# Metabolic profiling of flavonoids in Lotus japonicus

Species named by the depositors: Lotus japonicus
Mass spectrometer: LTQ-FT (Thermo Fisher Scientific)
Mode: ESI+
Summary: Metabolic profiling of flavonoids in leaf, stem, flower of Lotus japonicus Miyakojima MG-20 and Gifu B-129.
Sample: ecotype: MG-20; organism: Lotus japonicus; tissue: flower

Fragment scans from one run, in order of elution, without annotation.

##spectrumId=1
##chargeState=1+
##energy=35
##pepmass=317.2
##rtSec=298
271.1:100
272.1:27
288.9:8

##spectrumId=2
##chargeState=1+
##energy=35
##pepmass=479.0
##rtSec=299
437.9:100
438.9:17
455.5:15

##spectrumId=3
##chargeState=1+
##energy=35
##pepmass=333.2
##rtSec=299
287.1:100
288.1:16
304.8:9
312.6:8

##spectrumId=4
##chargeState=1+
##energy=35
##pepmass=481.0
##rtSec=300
438.0:19
439.0:12
440.0:100
441.0:17
456.7:4
457.6:13

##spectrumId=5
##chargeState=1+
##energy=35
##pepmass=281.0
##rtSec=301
239.8:100
257.6:4

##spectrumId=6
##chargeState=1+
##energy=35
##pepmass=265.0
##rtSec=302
223.9:100
224.9:18
241.8:16

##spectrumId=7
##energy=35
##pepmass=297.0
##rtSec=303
250.1:14
251.2:7
255.1:68
255.8:100
257.0:5
272.8:7
273.7:5

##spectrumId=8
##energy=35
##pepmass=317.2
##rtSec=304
271.2:100
272.1:27
274.9:5
288.7:11

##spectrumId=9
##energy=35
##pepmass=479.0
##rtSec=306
438.0:100
439.0:14
455.5:14

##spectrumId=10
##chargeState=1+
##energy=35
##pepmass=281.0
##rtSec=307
239.8:100
257.6:5

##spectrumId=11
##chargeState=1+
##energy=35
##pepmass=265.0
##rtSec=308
224.0:100
225.0:19
241.7:16
242.9:5

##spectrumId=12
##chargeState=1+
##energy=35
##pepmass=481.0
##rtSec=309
350.9:4
438.0:25
439.0:12
440.0:100
441.1:17
455.5:5
456.9:6
457.6:13

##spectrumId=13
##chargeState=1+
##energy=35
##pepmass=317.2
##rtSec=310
271.2:100
272.2:27
274.9:5
288.8:11

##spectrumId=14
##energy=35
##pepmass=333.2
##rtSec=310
261.0:4
287.1:100
288.2:13
291.2:4
291.9:11
304.7:9
312.7:8

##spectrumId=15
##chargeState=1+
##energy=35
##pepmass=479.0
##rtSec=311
351.0:5
438.0:100
439.0:15
455.5:15

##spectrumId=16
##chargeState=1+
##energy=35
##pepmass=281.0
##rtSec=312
239.8:100
257.6:4

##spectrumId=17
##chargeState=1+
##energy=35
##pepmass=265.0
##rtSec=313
223.9:100
224.9:19
241.8:15
242.9:5

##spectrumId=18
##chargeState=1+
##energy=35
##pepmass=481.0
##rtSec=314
438.0:28
439.0:13
440.0:100
441.0:17
457.5:14

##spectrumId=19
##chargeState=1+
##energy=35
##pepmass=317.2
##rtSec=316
271.2:100
272.1:27
288.9:8
296.9:4

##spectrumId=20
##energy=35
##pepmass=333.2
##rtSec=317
287.2:100
288.2:13
304.7:10
312.7:6

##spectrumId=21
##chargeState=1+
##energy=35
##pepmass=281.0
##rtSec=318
239.3:8
239.9:100
257.5:6

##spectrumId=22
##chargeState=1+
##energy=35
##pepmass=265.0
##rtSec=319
223.9:100
225.0:16
241.8:16

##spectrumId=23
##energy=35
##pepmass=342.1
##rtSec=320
162.1:100
163.1:6

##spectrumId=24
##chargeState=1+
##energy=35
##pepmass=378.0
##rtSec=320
308.1:4
309.0:12
309.9:100
311.0:11

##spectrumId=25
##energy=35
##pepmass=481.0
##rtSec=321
438.0:26
439.2:18
440.0:100
441.0:18
455.7:5
457.4:21

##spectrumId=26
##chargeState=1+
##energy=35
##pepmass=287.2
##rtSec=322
187.1:11
239.9:10
241.1:20
242.1:38
242.9:13
244.2:66
245.0:31
246.0:15
258.3:11
263.0:33
264.8:28
265.4:17
266.8:100
267.5:41
269.1:23
270.2:38
274.3:36
275.5:11

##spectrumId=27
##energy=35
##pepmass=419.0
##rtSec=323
373.0:100

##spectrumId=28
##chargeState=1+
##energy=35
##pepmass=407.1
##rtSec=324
130.1:15
147.1:100
287.2:6
288.2:4
343.8:7
359.3:5
360.1:22
361.0:10
389.3:12

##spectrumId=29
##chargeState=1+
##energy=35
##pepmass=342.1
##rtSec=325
162.1:100
163.1:6
324.1:7

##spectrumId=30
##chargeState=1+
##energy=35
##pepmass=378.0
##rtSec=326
308.1:5
309.2:23
310.0:100
311.1:11

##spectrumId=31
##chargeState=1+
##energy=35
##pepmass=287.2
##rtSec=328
122.8:95
124.9:26
170.9:17
185.1:26
186.2:100
187.2:12
197.0:24
220.1:7
223.6:68
225.7:17
240.3:15
241.4:19
242.3:9
245.2:43
268.2:26

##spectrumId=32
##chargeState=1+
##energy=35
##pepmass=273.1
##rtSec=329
100.1:33
122.8:27
161.1:37
163.0:68
175.1:22
201.2:100
210.1:71
212.4:72
215.7:24
227.2:71
229.0:54
231.9:73
233.3:37
238.1:63
253.2:17
254.0:62

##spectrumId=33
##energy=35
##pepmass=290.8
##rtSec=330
206.8:100

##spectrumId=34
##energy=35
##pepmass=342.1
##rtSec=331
162.1:5
296.1:7
296.9:5
324.1:100
325.2:12

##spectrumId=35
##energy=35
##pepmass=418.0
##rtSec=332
334.0:9
334.8:9
346.0:31
347.1:4
370.8:4
400.0:100
401.0:13

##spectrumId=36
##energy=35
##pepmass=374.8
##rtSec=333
290.7:100
307.9:37

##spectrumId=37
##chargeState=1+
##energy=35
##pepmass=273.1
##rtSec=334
175.0:100

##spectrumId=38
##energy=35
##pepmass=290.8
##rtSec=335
206.8:100

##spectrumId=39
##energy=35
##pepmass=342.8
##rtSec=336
296.7:100
324.1:19

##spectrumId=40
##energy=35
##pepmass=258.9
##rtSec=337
212.8:100

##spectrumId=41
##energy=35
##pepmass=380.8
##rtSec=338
212.9:13
296.7:100
311.0:4
311.9:12
334.8:41
362.1:22

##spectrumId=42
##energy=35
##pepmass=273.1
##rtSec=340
112.9:100
114.8:92
226.9:32

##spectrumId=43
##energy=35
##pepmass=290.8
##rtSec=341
206.8:100

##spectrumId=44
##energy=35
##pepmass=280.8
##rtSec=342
112.9:100
196.8:97
206.9:5

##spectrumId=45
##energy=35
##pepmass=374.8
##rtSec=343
290.7:100
307.9:4

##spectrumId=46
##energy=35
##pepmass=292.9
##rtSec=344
206.9:8
208.9:100

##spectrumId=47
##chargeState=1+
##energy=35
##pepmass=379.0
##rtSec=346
209.0:100
210.0:5
247.9:5

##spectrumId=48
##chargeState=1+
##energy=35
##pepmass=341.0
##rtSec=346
209.0:100

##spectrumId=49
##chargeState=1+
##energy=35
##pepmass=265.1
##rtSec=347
133.1:100

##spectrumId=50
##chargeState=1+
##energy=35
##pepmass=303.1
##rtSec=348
171.0:100
198.2:4
285.0:5
286.1:40

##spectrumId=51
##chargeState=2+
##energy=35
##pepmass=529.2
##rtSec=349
282.1:9
319.0:7
325.0:8
367.4:10
379.1:13
380.0:14
395.0:92
395.9:85
396.8:40
397.9:100
431.9:5
453.4:6
454.2:19
457.2:7
510.0:91
511.5:24
512.3:7
513.0:9

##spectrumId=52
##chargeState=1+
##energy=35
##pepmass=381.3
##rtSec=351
133.0:100
248.3:10
249.1:48
311.9:90
313.0:10
314.1:9

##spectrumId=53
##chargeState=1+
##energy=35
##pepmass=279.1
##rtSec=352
147.1:100
259.2:13
260.1:12

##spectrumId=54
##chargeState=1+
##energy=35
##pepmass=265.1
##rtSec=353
122.1:7
133.0:100

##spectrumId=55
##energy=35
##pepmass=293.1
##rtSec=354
147.0:100

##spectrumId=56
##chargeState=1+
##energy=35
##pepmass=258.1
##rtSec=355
104.0:100
105.1:6

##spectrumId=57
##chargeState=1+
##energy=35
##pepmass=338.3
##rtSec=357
249.0:100

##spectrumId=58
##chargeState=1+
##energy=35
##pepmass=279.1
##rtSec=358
104.1:8
147.0:100
204.9:8
221.0:18
236.9:7
260.1:18
261.2:8

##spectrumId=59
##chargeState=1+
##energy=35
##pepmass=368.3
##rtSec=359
249.0:100

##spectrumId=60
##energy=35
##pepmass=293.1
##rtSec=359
147.1:100
249.0:6

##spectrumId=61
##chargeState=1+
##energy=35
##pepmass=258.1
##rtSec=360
104.1:100
105.1:8

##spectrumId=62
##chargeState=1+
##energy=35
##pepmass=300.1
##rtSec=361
120.0:100

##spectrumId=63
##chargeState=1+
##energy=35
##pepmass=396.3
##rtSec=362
130.1:13
147.3:18
148.1:100
248.3:5
249.1:51
304.9:8

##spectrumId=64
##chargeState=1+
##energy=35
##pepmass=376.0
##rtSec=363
308.0:100
309.0:14

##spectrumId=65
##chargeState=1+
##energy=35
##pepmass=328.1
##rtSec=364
120.1:25
121.2:10
130.1:9
134.1:5
148.0:100
207.1:16
208.1:23
251.0:11
253.0:5
283.1:11
284.0:54
285.0:6
310.2:18
311.1:7

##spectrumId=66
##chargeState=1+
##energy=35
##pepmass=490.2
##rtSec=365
148.0:100

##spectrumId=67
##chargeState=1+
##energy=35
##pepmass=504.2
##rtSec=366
148.1:100
357.0:9

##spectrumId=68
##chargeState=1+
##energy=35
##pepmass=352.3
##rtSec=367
104.0:100
207.2:7
249.1:12

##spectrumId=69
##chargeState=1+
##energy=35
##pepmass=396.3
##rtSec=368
130.1:9
148.0:100
249.0:46
305.0:10

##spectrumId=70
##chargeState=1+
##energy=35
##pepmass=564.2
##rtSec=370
254.9:100
324.9:4
416.8:45

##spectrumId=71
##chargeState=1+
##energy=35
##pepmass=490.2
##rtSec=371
148.0:100

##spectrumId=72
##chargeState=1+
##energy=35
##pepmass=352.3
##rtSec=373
104.0:100
249.0:11

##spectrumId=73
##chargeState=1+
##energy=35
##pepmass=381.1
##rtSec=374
290.3:51
311.9:100
312.9:15
313.9:9

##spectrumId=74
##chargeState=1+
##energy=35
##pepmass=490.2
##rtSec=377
148.1:100
